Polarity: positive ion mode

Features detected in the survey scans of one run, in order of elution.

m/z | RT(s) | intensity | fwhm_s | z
560.967 | 194 | 5.5e3 | 2 | 3
565.946 | 194 | 2.9e3 | 2 | -
431.709 | 195 | 8.4e3 | 3 | 2
843.206 | 195 | 6.8e3 | 2 | -
843.003 | 195 | 3.2e3 | 3 | 1
843.406 | 195 | 7.1e3 | 2 | -
843.607 | 195 | 6.2e3 | 3 | -
843.806 | 195 | 4.5e3 | 3 | -
813.399 | 195 | 3.4e3 | 3 | 3
270.787 | 195 | 2.9e3 | 2 | -
597.316 | 195 | 2.6e3 | 2 | 2
772.398 | 195 | 1.4e4 | 3 | 1
405.676 | 195 | 1.2e4 | 3 | 2
231.907 | 195 | 5.9e3 | 37 | -
645.594 | 195 | 4.8e3 | 3 | 2
645.341 | 195 | 3.8e3 | 3 | 2
397.688 | 195 | 2.7e3 | 3 | -
580.310 | 196 | 1.2e4 | 2 | 2
715.376 | 196 | 5.6e3 | 3 | 1
625.648 | 196 | 5.5e3 | 2 | 3
377.165 | 196 | 4.6e3 | 3 | 2
415.289 | 196 | 4.5e3 | 3 | -
671.841 | 196 | 3.1e3 | 3 | 2
622.348 | 196 | 9.8e3 | 2 | 2
900.834 | 196 | 8.9e3 | 3 | 1
901.435 | 196 | 4.1e3 | 3 | -
641.319 | 196 | 3.4e3 | 3 | 2
427.884 | 196 | 3.2e3 | 2 | 3
901.031 | 196 | 8.9e3 | 3 | -
900.631 | 196 | 7.1e3 | 3 | 1
633.335 | 196 | 3.7e3 | 3 | 2
900.433 | 196 | 3.3e3 | 2 | -
298.038 | 196 | 3.0e3 | 14 | -
259.203 | 196 | 1.2e4 | 3 | -
932.250 | 196 | 7.5e3 | 3 | -
932.049 | 196 | 7.5e3 | 3 | -
901.235 | 196 | 6.1e3 | 3 | -
932.455 | 196 | 5.7e3 | 3 | -
931.846 | 196 | 5.5e3 | 2 | 1
932.651 | 196 | 3.3e3 | 3 | -
